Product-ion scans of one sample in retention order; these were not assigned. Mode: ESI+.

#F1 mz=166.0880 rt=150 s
{65.0373, 42}
{65.0433, 39}
{77.0379, 123}
{78.0458, 24}
{84.9611, 999}
{90.0024, 45}
{91.0497, 71}
{91.0605, 66}
{92.0559, 26}
{94.9943, 23}
{95.0362, 44}
{103.0202, 69}
{103.0575, 115}
{105.0378, 72}
{105.0695, 22}
{106.0631, 21}
{116.0471, 30}
{119.0520, 31}
{120.0378, 26}
{120.0766, 22}
{120.0823, 27}
{121.0253, 24}
{121.0597, 39}
{121.0695, 207}
{122.0660, 27}
{124.0785, 21}
{133.0541, 32}
{148.1095, 21}
{149.0239, 23}
{149.0432, 46}

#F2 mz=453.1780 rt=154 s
{101.0249, 36}
{112.9898, 41}
{130.0654, 999}
{130.0722, 253}
{131.0681, 143}
{152.0558, 38}
{169.0158, 30}
{173.0234, 32}
{175.1389, 33}
{186.9893, 29}
{202.0431, 30}
{215.1093, 50}
{219.1270, 44}
{226.1277, 36}
{229.0755, 29}
{233.0959, 32}
{243.0634, 38}
{245.0282, 67}
{248.0547, 38}
{249.9077, 29}
{266.0349, 36}
{273.1330, 62}
{279.0809, 102}
{279.0998, 110}
{280.0875, 32}
{280.0977, 32}
{281.0197, 32}
{291.1720, 99}
{318.0960, 38}
{325.1178, 30}
{392.2299, 35}
{393.1850, 38}
{393.9266, 32}
{395.0279, 32}
{418.1169, 47}
{418.1618, 32}

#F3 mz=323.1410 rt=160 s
{70.0652, 76}
{97.0317, 38}
{100.9901, 41}
{109.0877, 33}
{109.9263, 33}
{110.9874, 110}
{112.0910, 107}
{116.0815, 37}
{117.0307, 68}
{117.0391, 38}
{129.1067, 67}
{130.1004, 59}
{131.0458, 44}
{142.0809, 48}
{144.9858, 44}
{145.0268, 449}
{146.0379, 40}
{147.1299, 78}
{149.0526, 38}
{176.0797, 52}
{177.0547, 999}
{178.0577, 38}
{195.0908, 41}
{201.0578, 87}
{203.1352, 48}
{216.1001, 43}
{221.9495, 52}
{231.1358, 35}
{234.0224, 41}
{241.0862, 65}
{241.1158, 35}
{242.0864, 40}
{245.0396, 73}
{272.1036, 38}
{306.1035, 38}
{306.1494, 40}

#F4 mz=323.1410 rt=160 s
{88.0762, 36}
{108.0512, 40}
{112.0953, 41}
{114.0844, 46}
{117.0402, 40}
{129.1126, 85}
{130.0974, 29}
{130.1035, 31}
{135.0500, 32}
{139.0807, 29}
{145.0280, 443}
{145.0347, 178}
{147.1206, 51}
{149.0625, 73}
{149.0979, 28}
{151.0672, 32}
{151.0993, 48}
{169.0857, 78}
{171.1179, 28}
{175.0646, 57}
{175.9555, 35}
{177.0493, 261}
{177.0583, 999}
{178.0391, 31}
{178.0639, 49}
{186.0724, 29}
{188.0699, 40}
{189.0294, 33}
{190.9233, 36}
{192.9921, 35}
{197.0224, 29}
{205.1019, 36}
{233.0634, 117}
{234.0694, 28}
{288.0877, 31}
{305.1737, 40}

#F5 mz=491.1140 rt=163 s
{112.0881, 49}
{185.1094, 104}
{196.0407, 44}
{200.1335, 40}
{223.9702, 80}
{227.0518, 93}
{227.0609, 51}
{232.1202, 47}
{242.0530, 66}
{245.0268, 53}
{246.1288, 44}
{249.1205, 44}
{259.9931, 40}
{265.1206, 51}
{267.2071, 62}
{267.9201, 100}
{269.0760, 157}
{272.9768, 42}
{287.0728, 55}
{291.1676, 44}
{303.0321, 40}
{312.0492, 44}
{314.0215, 42}
{316.0938, 73}
{325.0325, 49}
{325.1339, 47}
{328.0768, 49}
{329.0865, 999}
{330.0818, 53}
{342.0632, 42}
{342.0974, 42}
{357.1490, 40}
{397.1218, 78}
{398.0714, 40}
{415.0847, 53}
{474.1390, 51}

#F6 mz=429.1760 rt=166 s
{65.0364, 73}
{95.0614, 164}
{110.0595, 144}
{114.1122, 114}
{118.0893, 82}
{127.0742, 76}
{132.1089, 67}
{142.9677, 91}
{177.0521, 129}
{182.0995, 85}
{195.9756, 158}
{196.0642, 70}
{199.1774, 82}
{201.0818, 176}
{204.9691, 97}
{209.9975, 67}
{212.0665, 190}
{218.1226, 85}
{219.1371, 85}
{221.9994, 105}
{249.9897, 70}
{261.1452, 234}
{264.9962, 124}
{269.1132, 67}
{271.1014, 117}
{271.9984, 70}
{273.9258, 70}
{277.1683, 999}
{278.1721, 182}
{278.1818, 105}
{323.8169, 67}
{331.1770, 144}
{366.1640, 79}
{369.2878, 217}
{380.2620, 73}
{429.1706, 111}

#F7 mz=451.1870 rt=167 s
{127.0915, 253}
{139.0197, 240}
{151.0739, 253}
{169.1044, 316}
{179.0385, 278}
{183.0224, 734}
{189.0429, 240}
{193.9665, 316}
{204.9915, 481}
{213.1159, 341}
{214.0603, 341}
{219.1317, 278}
{223.0609, 316}
{239.0562, 392}
{243.1489, 266}
{245.0366, 999}
{251.9721, 506}
{256.0669, 266}
{263.0011, 253}
{267.0880, 961}
{268.2145, 253}
{277.0932, 316}
{278.0679, 392}
{287.0768, 695}
{291.1102, 329}
{298.0452, 253}
{330.9008, 266}
{331.1684, 569}
{334.1367, 329}
{357.1328, 253}
{374.8913, 266}
{406.1874, 253}
{406.2010, 253}
{415.1690, 417}
{434.0113, 405}
{434.2130, 367}

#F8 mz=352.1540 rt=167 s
{99.0127, 167}
{100.1104, 222}
{111.0101, 146}
{114.1026, 205}
{124.0480, 113}
{131.0050, 100}
{139.0755, 121}
{142.9523, 146}
{144.9521, 100}
{156.9953, 96}
{164.9030, 209}
{168.0981, 96}
{179.0310, 138}
{181.1115, 125}
{186.0579, 142}
{190.1307, 330}
{194.1503, 100}
{198.9765, 104}
{205.1507, 109}
{206.0999, 117}
{207.0718, 472}
{213.0948, 167}
{217.0669, 221}
{217.2498, 100}
{228.0683, 104}
{243.1219, 155}
{256.7284, 104}
{262.1583, 267}
{263.1316, 125}
{264.0830, 104}
{270.1052, 109}
{272.0834, 100}
{280.1610, 242}
{280.1711, 226}
{281.1451, 999}
{307.1691, 109}

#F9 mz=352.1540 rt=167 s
{77.9019, 164}
{99.0603, 271}
{114.0546, 243}
{120.0825, 152}
{129.0497, 203}
{134.0730, 158}
{157.0555, 158}
{159.0509, 373}
{166.0802, 164}
{168.1458, 288}
{175.0459, 152}
{179.1195, 175}
{195.0777, 164}
{207.0592, 169}
{207.0707, 248}
{209.0947, 243}
{219.1435, 164}
{220.0616, 248}
{225.1230, 231}
{235.0994, 164}
{236.1331, 908}
{244.0742, 282}
{247.0426, 147}
{258.0778, 237}
{262.1492, 231}
{263.1486, 432}
{275.1167, 197}
{276.1254, 288}
{280.1621, 412}
{281.1420, 366}
{281.1568, 999}
{282.1448, 192}
{295.0983, 178}
{302.1222, 152}
{307.2201, 209}
{309.0936, 169}

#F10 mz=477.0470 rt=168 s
{121.0679, 36}
{125.1010, 65}
{127.0728, 68}
{127.0962, 37}
{139.0101, 42}
{144.0634, 34}
{149.0310, 34}
{162.0980, 34}
{169.0051, 43}
{209.0053, 85}
{214.1426, 37}
{225.0190, 46}
{227.0794, 51}
{231.0212, 42}
{238.0285, 37}
{239.0917, 52}
{245.0412, 42}
{253.0012, 999}
{256.0930, 42}
{266.1073, 49}
{275.1274, 36}
{280.1906, 40}
{292.1608, 36}
{295.0352, 62}
{297.1928, 37}
{315.1957, 239}
{327.1611, 54}
{329.0390, 36}
{355.1542, 46}
{395.1554, 73}
{399.1172, 60}
{416.1972, 37}
{419.0644, 36}
{446.2067, 48}
{459.1324, 110}
{459.2214, 73}

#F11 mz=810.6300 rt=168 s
{97.0494, 117}
{110.0657, 43}
{126.0431, 43}
{126.0536, 97}
{128.0733, 157}
{128.0786, 82}
{138.0592, 288}
{139.0598, 82}
{168.0603, 52}
{168.0692, 173}
{170.0786, 203}
{170.0856, 249}
{186.0751, 89}
{188.0905, 999}
{188.0972, 444}
{189.0942, 79}
{204.0956, 70}
{218.0618, 124}
{370.9061, 43}
{391.1815, 92}
{405.1507, 215}
{406.1485, 101}
{421.1317, 60}
{421.1471, 107}
{421.1631, 63}
{422.1519, 128}
{423.1675, 57}
{542.2342, 60}
{581.9807, 46}
{608.2326, 539}
{609.2361, 263}
{731.7714, 62}
{734.2593, 44}
{751.3074, 48}
{756.9891, 46}
{781.6317, 71}

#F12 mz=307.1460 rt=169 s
{91.0561, 21}
{114.1016, 55}
{117.0336, 53}
{117.9303, 20}
{121.0670, 29}
{129.0358, 47}
{130.0285, 36}
{131.0761, 39}
{131.0823, 22}
{131.1270, 54}
{145.0289, 338}
{147.0451, 145}
{148.0451, 33}
{149.0331, 20}
{174.0561, 314}
{177.0136, 25}
{177.0564, 999}
{178.0615, 44}
{185.1140, 25}
{226.0701, 21}
{263.0763, 30}
{289.1699, 23}
{290.1991, 22}

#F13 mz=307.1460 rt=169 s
{70.0363, 27}
{91.0520, 27}
{91.0601, 26}
{97.0753, 22}
{114.1037, 53}
{117.0338, 40}
{129.0296, 25}
{131.0889, 37}
{131.1274, 24}
{131.9610, 23}
{131.9677, 24}
{132.1346, 37}
{145.0281, 383}
{146.0326, 81}
{147.0437, 93}
{147.0561, 46}
{149.0233, 52}
{149.0538, 21}
{151.0724, 24}
{152.0676, 39}
{157.1103, 23}
{172.0517, 34}
{174.0563, 235}
{177.0562, 999}
{178.0591, 25}
{178.0909, 27}
{199.0920, 29}
{204.9693, 22}
{205.0495, 22}
{208.0683, 32}
{213.0108, 23}
{232.1297, 41}
{248.1378, 32}
{263.0854, 27}
{278.0628, 29}
{289.1693, 36}

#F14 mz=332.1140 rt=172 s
{98.1030, 107}
{121.0274, 91}
{121.0684, 74}
{131.0874, 109}
{138.0220, 68}
{139.0701, 105}
{156.0662, 83}
{159.1076, 72}
{160.9995, 136}
{165.0717, 136}
{166.0798, 184}
{171.0603, 66}
{172.0627, 77}
{182.0981, 68}
{183.0867, 140}
{193.0767, 225}
{202.0691, 116}
{204.9838, 227}
{210.0682, 76}
{211.0720, 197}
{211.0812, 138}
{212.0864, 172}
{213.0540, 81}
{233.0918, 74}
{241.0916, 79}
{243.1014, 180}
{246.9493, 79}
{256.0949, 118}
{269.0821, 999}
{269.0970, 165}
{270.0835, 251}
{270.0960, 91}
{270.1795, 70}
{274.0861, 68}
{286.1420, 74}
{297.0948, 81}

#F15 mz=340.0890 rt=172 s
{84.0512, 68}
{114.0864, 66}
{131.0760, 66}
{147.0474, 137}
{148.0840, 77}
{151.1160, 123}
{152.0850, 66}
{165.0494, 68}
{166.0637, 88}
{167.0330, 74}
{173.0639, 66}
{179.9699, 66}
{181.0775, 66}
{182.0620, 66}
{187.0074, 71}
{188.9075, 63}
{205.0124, 82}
{211.1471, 85}
{220.1334, 77}
{224.1122, 110}
{235.1271, 99}
{240.0939, 115}
{247.1861, 110}
{252.1290, 88}
{262.1091, 93}
{265.0984, 66}
{276.1263, 90}
{296.0899, 101}
{297.1004, 66}
{299.1393, 71}
{310.1402, 88}
{322.1422, 63}
{322.2014, 82}
{324.1661, 74}
{325.0973, 999}
{326.1012, 169}

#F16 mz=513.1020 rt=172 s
{115.0892, 308}
{151.0412, 455}
{174.0390, 382}
{176.9906, 353}
{178.0935, 514}
{213.1518, 308}
{234.0807, 485}
{236.9282, 308}
{242.0848, 455}
{244.1973, 426}
{249.0001, 382}
{277.0348, 411}
{278.1245, 323}
{278.1783, 308}
{283.0230, 323}
{292.0141, 558}
{302.9141, 338}
{312.1382, 338}
{320.0028, 411}
{329.1043, 441}
{346.0290, 514}
{351.0816, 940}
{366.0612, 367}
{366.1783, 353}
{379.9097, 647}
{380.2102, 382}
{421.1758, 397}
{423.2289, 690}
{424.9962, 999}
{437.1243, 690}
{439.1384, 882}
{468.9588, 573}
{495.1233, 485}
{495.1457, 338}
{496.6591, 397}
{497.1486, 411}

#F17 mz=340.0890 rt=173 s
{84.0462, 39}
{100.0711, 35}
{112.0760, 53}
{121.0701, 51}
{124.0719, 38}
{126.0572, 59}
{127.0195, 68}
{131.0535, 42}
{146.0587, 41}
{147.0807, 38}
{149.0225, 89}
{158.0276, 44}
{160.0326, 39}
{173.0935, 36}
{174.0355, 39}
{181.0618, 69}
{204.0611, 41}
{206.1608, 47}
{213.0141, 51}
{213.2026, 65}
{218.1337, 54}
{219.0578, 39}
{221.1442, 56}
{222.1168, 41}
{223.0904, 59}
{228.1607, 57}
{242.0987, 38}
{250.0994, 38}
{253.1121, 74}
{269.1161, 41}
{270.1535, 72}
{276.1659, 45}
{285.1593, 45}
{323.1646, 62}
{325.0981, 999}
{326.1009, 139}

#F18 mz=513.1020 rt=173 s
{155.0854, 749}
{184.0670, 533}
{184.9817, 666}
{185.0136, 749}
{197.0389, 466}
{206.0637, 999}
{211.0026, 449}
{213.1202, 799}
{215.1341, 416}
{225.0890, 466}
{235.0690, 549}
{263.9875, 549}
{264.1204, 433}
{265.0171, 915}
{265.1535, 449}
{273.0749, 416}
{280.0420, 816}
{284.1792, 433}
{292.0328, 599}
{295.1149, 500}
{295.9236, 416}
{298.1435, 500}
{323.1060, 599}
{325.8463, 816}
{330.0101, 816}
{333.0553, 582}
{347.0434, 500}
{365.1013, 716}
{366.6888, 500}
{369.1706, 699}
{409.0727, 449}
{413.8191, 466}
{415.0995, 433}
{426.1733, 433}
{495.1036, 899}
{499.2130, 483}

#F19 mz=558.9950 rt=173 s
{86.0942, 25}
{103.0393, 42}
{175.0808, 53}
{182.9711, 78}
{197.1074, 33}
{207.1263, 28}
{211.0151, 54}
{217.1261, 49}
{218.0627, 32}
{226.9625, 999}
{244.9666, 36}
{245.0611, 101}
{247.1082, 59}
{273.0939, 29}
{279.0907, 25}
{302.9677, 39}
{307.0444, 44}
{314.1362, 27}
{318.1750, 89}
{325.1227, 33}
{327.1208, 44}
{340.0700, 34}
{344.1894, 34}
{363.1377, 25}
{374.9777, 197}
{392.9478, 31}
{392.9633, 25}
{392.9959, 99}
{419.1198, 38}
{431.2038, 38}
{449.1820, 42}
{457.1096, 27}
{469.1874, 32}
{495.1913, 25}
{513.1824, 32}
{541.2000, 29}

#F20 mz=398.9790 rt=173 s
{110.0917, 123}
{112.1146, 271}
{131.1344, 81}
{149.0246, 95}
{156.0537, 98}
{157.0712, 154}
{163.9618, 78}
{168.0760, 123}
{171.0021, 128}
{173.9787, 78}
{175.0402, 98}
{181.1304, 75}
{188.9833, 242}
{188.9929, 999}
{189.0618, 78}
{189.9947, 152}
{192.0747, 128}
{193.1283, 92}
{203.0663, 92}
{207.0813, 87}
{211.0071, 82}
{232.9725, 293}
{232.9835, 658}
{235.9963, 151}
{238.0066, 84}
{248.0177, 81}
{258.0602, 89}
{281.0924, 87}
{295.0265, 148}
{295.0822, 78}
{296.0335, 101}
{296.1642, 112}
{308.1194, 92}
{317.1116, 92}
{363.1516, 98}
{381.1428, 215}

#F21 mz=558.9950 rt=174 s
{85.0372, 86}
{101.0730, 36}
{108.0564, 36}
{112.1131, 34}
{115.0357, 35}
{115.0849, 35}
{127.0718, 46}
{132.0674, 35}
{182.9774, 60}
{182.9849, 48}
{193.1317, 34}
{209.0497, 43}
{226.9563, 371}
{226.9695, 999}
{227.0563, 66}
{320.1945, 50}
{330.9828, 53}
{374.9619, 74}
{374.9717, 157}
{374.9879, 173}
{375.9834, 63}
{391.0018, 79}
{391.0784, 42}
{392.9824, 250}
{393.0839, 60}
{414.0869, 55}
{424.1342, 35}
{455.0629, 52}
{460.2005, 49}
{460.8677, 38}
{467.1149, 38}
{469.1162, 63}
{478.1749, 43}
{484.1821, 80}
{498.1832, 38}
{554.5952, 46}

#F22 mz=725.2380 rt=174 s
{130.0066, 36}
{171.0246, 33}
{232.1561, 29}
{244.1528, 52}
{264.1050, 31}
{281.0698, 41}
{310.0975, 39}
{320.9883, 113}
{323.1452, 34}
{369.0831, 38}
{374.9659, 91}
{374.9850, 46}
{375.9753, 29}
{392.9789, 38}
{392.9984, 33}
{410.9784, 47}
{424.2144, 44}
{455.5038, 34}
{460.0290, 33}
{470.8497, 49}
{496.0624, 57}
{507.1837, 36}
{559.0131, 39}
{561.1805, 54}
{572.2312, 42}
{598.2077, 103}
{600.1646, 51}
{606.1904, 64}
{606.6317, 39}
{615.0114, 44}
{657.1735, 87}
{663.1358, 34}
{685.4557, 41}
{690.2609, 34}
{708.2980, 33}
{725.2456, 999}

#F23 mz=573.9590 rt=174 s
{117.0164, 140}
{165.0525, 73}
{165.0608, 85}
{191.9695, 73}
{193.9673, 76}
{208.0966, 82}
{215.9466, 999}
{215.9563, 826}
{216.9515, 421}
{242.9390, 158}
{259.9413, 103}
{260.9398, 255}
{270.1407, 85}
{272.9130, 67}
{295.0620, 73}
{295.0903, 85}
{304.0242, 73}
{318.0635, 73}
{320.1413, 70}
{353.0002, 115}
{363.2166, 73}
{367.0517, 85}
{387.9483, 70}
{400.1790, 100}
{408.9565, 761}
{409.1455, 140}
{409.8103, 79}
{412.0926, 76}
{412.1957, 79}
{460.2143, 70}
{464.4323, 76}
{468.2301, 76}
{528.9108, 103}
{552.7352, 70}
{556.2237, 73}
{565.6948, 106}

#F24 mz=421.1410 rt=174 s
{84.0777, 224}
{97.0714, 208}
{118.0841, 511}
{127.0964, 407}
{129.9523, 248}
{147.9743, 511}
{153.0437, 415}
{155.0977, 495}
{157.0972, 248}
{169.9777, 240}
{170.1536, 216}
{172.0902, 248}
{182.1115, 232}
{188.9980, 240}
{193.9694, 999}
{195.0749, 327}
{198.0051, 216}
{209.9985, 248}
{211.1007, 320}
{215.0957, 368}
{219.0807, 384}
{250.1591, 256}
{259.1194, 336}
{262.0645, 224}
{273.1297, 575}
{273.1403, 618}
{273.1927, 200}
{275.1733, 224}
{310.0632, 248}
{361.1522, 591}
{369.6578, 264}
{379.1677, 216}
{385.2224, 471}
{389.1796, 200}
{393.2435, 240}
{403.1215, 296}

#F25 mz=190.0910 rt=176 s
{77.0458, 106}
{80.9512, 43}
{97.9318, 43}
{104.0483, 50}
{107.0749, 54}
{108.9401, 45}
{110.0732, 48}
{118.0680, 93}
{119.0679, 159}
{119.0771, 505}
{120.0787, 277}
{121.0837, 54}
{121.9703, 89}
{130.0666, 50}
{145.0368, 58}
{145.1012, 67}
{146.0934, 219}
{146.1030, 88}
{147.0642, 128}
{147.1064, 934}
{148.1142, 675}
{149.1179, 125}
{149.1252, 191}
{150.1287, 84}
{154.0257, 54}
{155.0552, 45}
{160.0695, 52}
{162.0875, 653}
{162.0964, 999}
{163.0406, 78}
{163.0945, 250}
{172.0473, 56}
{174.0229, 52}
{174.0850, 58}
{186.0952, 58}
{188.1087, 145}

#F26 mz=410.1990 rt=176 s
{70.0699, 154}
{102.0480, 154}
{105.0738, 293}
{112.1196, 363}
{118.0817, 140}
{119.0115, 147}
{119.0518, 230}
{124.9562, 461}
{130.0818, 140}
{137.0603, 189}
{147.0432, 685}
{172.0699, 147}
{179.0339, 182}
{191.0352, 140}
{194.0788, 293}
{198.1264, 454}
{203.0166, 168}
{211.1175, 147}
{217.0416, 168}
{228.0652, 230}
{235.0802, 272}
{239.1431, 238}
{245.1060, 182}
{251.1508, 161}
{256.1427, 161}
{273.1409, 384}
{279.1524, 216}
{283.0658, 999}
{304.1121, 356}
{319.1190, 363}
{320.0620, 182}
{364.1002, 161}
{368.1242, 196}
{394.0972, 251}
{394.1994, 189}
{410.1932, 475}

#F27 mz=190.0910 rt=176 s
{62.9936, 77}
{77.0409, 62}
{90.0348, 38}
{103.0550, 88}
{103.9534, 41}
{109.0148, 41}
{115.9446, 41}
{117.0476, 62}
{118.0346, 69}
{118.0637, 41}
{119.0740, 129}
{120.0776, 125}
{120.0842, 167}
{132.0781, 74}
{144.0522, 142}
{144.0790, 93}
{144.0866, 45}
{145.0504, 86}
{146.0965, 74}
{147.0722, 48}
{147.1042, 309}
{147.1125, 97}
{148.0784, 50}
{148.1154, 352}
{148.1400, 65}
{149.0708, 58}
{149.0794, 45}
{149.1156, 70}
{162.0927, 999}
{163.0766, 43}
{163.1047, 63}
{172.0753, 39}
{173.0254, 43}
{175.1037, 50}
{175.1160, 39}
{188.1087, 87}

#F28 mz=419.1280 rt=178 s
{123.1004, 428}
{126.0969, 382}
{130.0403, 301}
{148.0245, 278}
{153.0567, 231}
{154.0443, 278}
{154.1267, 243}
{157.0608, 243}
{157.0719, 231}
{165.0628, 266}
{171.0354, 243}
{175.1230, 254}
{197.0952, 347}
{217.0932, 347}
{217.1377, 278}
{232.0361, 324}
{244.1523, 243}
{253.1217, 243}
{253.1326, 266}
{257.0926, 462}
{257.0996, 999}
{288.1323, 254}
{302.1682, 335}
{305.1258, 335}
{319.9965, 289}
{335.9918, 416}
{342.1585, 243}
{357.1531, 555}
{357.1658, 347}
{358.1581, 243}
{359.1255, 243}
{361.1616, 278}
{369.1418, 370}
{374.1359, 278}
{375.1064, 324}
{390.6907, 243}

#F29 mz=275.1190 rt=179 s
{70.0654, 999}
{91.0554, 40}
{112.0862, 243}
{119.0474, 151}
{132.0845, 24}
{147.0446, 664}
{148.0515, 20}
{194.0814, 21}
{230.1226, 26}
{258.0733, 27}
{263.0720, 34}

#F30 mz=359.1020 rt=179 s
{86.0965, 412}
{95.0638, 425}
{100.1113, 936}
{115.0886, 774}
{117.1082, 425}
{125.0644, 350}
{137.0493, 312}
{139.0254, 375}
{140.0843, 487}
{142.9480, 312}
{149.0885, 325}
{159.0085, 449}
{180.1034, 624}
{191.1267, 449}
{196.0621, 487}
{197.1197, 462}
{197.8764, 462}
{204.0781, 325}
{206.1112, 350}
{210.1545, 537}
{226.0805, 587}
{227.0744, 350}
{231.0739, 574}
{234.0116, 362}
{237.1708, 475}
{241.0981, 462}
{243.1152, 749}
{250.1746, 337}
{257.0782, 312}
{266.9566, 399}
{267.1093, 375}
{296.1270, 999}
{323.0283, 574}
{341.0627, 350}
{341.1030, 737}
{341.2581, 587}

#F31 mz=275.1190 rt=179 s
{70.0654, 999}
{85.0828, 55}
{91.0543, 20}
{91.0593, 21}
{112.0842, 179}
{112.0905, 183}
{119.0470, 49}
{119.0517, 91}
{147.0440, 477}
{147.0511, 121}
{148.0498, 29}
{194.0897, 42}
{223.0915, 34}
{230.0957, 22}

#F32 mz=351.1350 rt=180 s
{72.0837, 78}
{112.1083, 71}
{114.1001, 158}
{114.1051, 193}
{131.1319, 95}
{140.0800, 66}
{145.9710, 118}
{149.0277, 142}
{160.0357, 113}
{175.0378, 214}
{185.0760, 69}
{202.0478, 111}
{203.0329, 999}
{204.0374, 96}
{207.0578, 115}
{221.0354, 81}
{221.0446, 226}
{221.0548, 79}
{221.9359, 229}
{222.0515, 106}
{229.8016, 74}
{245.0426, 81}
{253.1201, 91}
{272.0744, 76}
{273.1231, 226}
{285.0747, 96}
{287.1050, 130}
{291.1510, 64}
{293.0773, 86}
{315.9874, 64}
{316.1317, 76}
{324.0885, 64}
{333.1444, 150}
{334.0286, 64}
{334.1530, 71}
{334.1810, 106}

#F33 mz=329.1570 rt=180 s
{83.0592, 62}
{95.0552, 79}
{109.0344, 67}
{112.1140, 109}
{118.9943, 65}
{120.0763, 94}
{120.0832, 114}
{125.0115, 87}
{140.9871, 62}
{142.0387, 77}
{142.1187, 67}
{145.0329, 114}
{145.0743, 82}
{145.8697, 65}
{154.0584, 107}
{156.0658, 67}
{167.0838, 62}
{183.0864, 122}
{194.0474, 75}
{205.1246, 82}
{213.1977, 89}
{219.1523, 87}
{221.0980, 124}
{229.0740, 97}
{232.1331, 79}
{234.0830, 89}
{237.1698, 104}
{239.1046, 999}
{239.1304, 114}
{253.0800, 114}
{255.1689, 67}
{256.1976, 109}
{263.1757, 72}
{284.0838, 92}
{284.1455, 75}
{285.1261, 92}

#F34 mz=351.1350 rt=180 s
{114.1063, 502}
{126.0923, 128}
{127.0744, 64}
{131.1320, 72}
{135.0295, 115}
{140.0703, 67}
{142.0882, 75}
{152.1231, 91}
{153.0516, 99}
{153.0693, 61}
{164.0468, 67}
{167.0542, 61}
{175.0443, 80}
{176.1150, 83}
{180.0300, 93}
{184.1187, 91}
{193.0664, 85}
{193.1473, 136}
{195.1039, 152}
{203.0334, 999}
{204.0400, 67}
{204.0488, 67}
{210.1268, 88}
{215.0689, 77}
{221.0472, 178}
{233.0633, 67}
{235.1641, 308}
{235.1731, 178}
{261.0622, 88}
{273.1246, 115}
{281.1828, 96}
{281.7577, 64}
{306.1823, 99}
{320.1188, 75}
{323.1288, 67}
{334.1288, 93}

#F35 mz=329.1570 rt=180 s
{100.0433, 71}
{102.0545, 61}
{105.0483, 61}
{114.0932, 165}
{116.0393, 109}
{120.0864, 203}
{121.0783, 189}
{131.0872, 104}
{145.1069, 213}
{149.1030, 177}
{154.0947, 106}
{157.0032, 102}
{164.1064, 64}
{174.1030, 64}
{177.0336, 80}
{179.0417, 92}
{195.1063, 69}
{197.0088, 64}
{200.9088, 85}
{221.0983, 71}
{224.1087, 66}
{230.2137, 92}
{239.1074, 999}
{239.1164, 466}
{240.1078, 154}
{244.8920, 78}
{252.1318, 73}
{255.0665, 69}
{267.0735, 69}
{267.1312, 135}
{272.1418, 64}
{285.1337, 64}
{288.1304, 87}
{312.1232, 106}
{313.1867, 64}
{329.1568, 247}

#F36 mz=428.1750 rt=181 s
{85.0686, 71}
{99.0462, 71}
{108.0563, 160}
{114.1024, 66}
{114.1113, 190}
{123.0429, 87}
{147.0406, 108}
{152.1157, 108}
{155.0845, 63}
{163.0525, 87}
{189.1234, 85}
{211.0916, 111}
{218.1236, 87}
{227.1437, 74}
{237.0950, 145}
{241.1279, 90}
{255.9905, 74}
{260.1385, 122}
{273.0931, 79}
{273.1020, 90}
{275.1586, 71}
{277.1670, 999}
{278.1627, 145}
{278.1864, 66}
{285.1602, 87}
{286.0915, 79}
{330.0723, 92}
{330.1990, 66}
{335.1715, 71}
{340.2653, 66}
{358.2220, 71}
{383.1320, 137}
{383.2245, 85}
{385.1772, 95}
{387.6855, 66}
{393.2229, 108}

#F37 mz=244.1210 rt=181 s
{83.0864, 135}
{83.0921, 113}
{84.0458, 127}
{87.0511, 127}
{88.0198, 87}
{91.0544, 140}
{96.0879, 113}
{100.1073, 83}
{106.9978, 97}
{107.0950, 117}
{112.0402, 318}
{112.0473, 98}
{115.0548, 529}
{115.0608, 232}
{115.0910, 83}
{116.0482, 97}
{117.0691, 999}
{134.0811, 140}
{140.0571, 196}
{141.0647, 100}
{141.1091, 90}
{145.0420, 87}
{156.1029, 93}
{160.0659, 110}
{163.0522, 123}
{165.0799, 83}
{167.0320, 130}
{172.0726, 140}
{172.1229, 110}
{180.1391, 87}
{181.0748, 103}
{186.1070, 130}
{199.1266, 110}
{200.0930, 100}
{216.1490, 206}
{226.1827, 87}

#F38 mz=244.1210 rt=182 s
{55.9387, 77}
{60.0388, 62}
{74.0611, 62}
{76.0418, 139}
{81.0687, 62}
{93.0674, 68}
{100.1188, 62}
{112.0442, 59}
{115.0559, 325}
{116.0622, 71}
{117.0689, 999}
{122.0687, 77}
{129.0257, 68}
{130.0649, 77}
{131.0677, 74}
{133.0731, 174}
{137.1173, 74}
{140.0539, 240}
{141.1193, 71}
{144.9519, 157}
{146.0862, 98}
{148.1096, 71}
{154.0639, 127}
{156.0780, 80}
{158.0015, 77}
{171.0872, 86}
{175.0730, 169}
{180.0480, 62}
{181.0484, 98}
{182.0568, 80}
{202.0237, 80}
{202.1260, 83}
{212.0853, 65}
{216.1488, 266}
{226.0811, 62}
{226.1894, 71}

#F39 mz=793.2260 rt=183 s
{118.0851, 31}
{302.1773, 25}
{305.0049, 47}
{340.0939, 31}
{344.1712, 35}
{385.1359, 28}
{388.0762, 31}
{397.1029, 44}
{461.1108, 31}
{467.1384, 25}
{572.1400, 32}
{579.5225, 25}
{587.2628, 30}
{587.3117, 28}
{613.5892, 34}
{617.2950, 35}
{627.2305, 25}
{644.1342, 31}
{647.7167, 28}
{656.2694, 49}
{676.2825, 47}
{691.2036, 27}
{695.3422, 40}
{720.0579, 30}
{750.2288, 25}
{793.2298, 999}

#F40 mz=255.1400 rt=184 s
{69.0457, 24}
{94.0703, 24}
{96.9741, 40}
{97.0983, 36}
{107.0575, 59}
{107.0666, 96}
{108.0696, 173}
{120.9780, 45}
{121.0746, 88}
{121.0832, 43}
{121.1020, 35}
{122.9481, 37}
{124.0384, 30}
{125.0794, 40}
{126.0738, 51}
{127.0571, 29}
{138.0632, 47}
{139.9841, 32}
{167.1064, 30}
{175.1217, 25}
{182.0990, 36}
{191.1520, 188}
{192.1673, 25}
{195.1569, 30}
{199.0598, 36}
{201.1425, 25}
{206.1390, 36}
{209.1608, 40}
{213.1015, 68}
{213.1155, 74}
{219.1489, 999}
{220.1379, 32}
{220.1533, 63}
{220.1741, 26}
{237.0209, 34}
{237.1631, 169}

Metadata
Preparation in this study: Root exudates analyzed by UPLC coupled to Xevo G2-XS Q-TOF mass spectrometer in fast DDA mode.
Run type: pooled QC
Study: CoverCrop RootExudates LCMS/MS DDA
MassIVE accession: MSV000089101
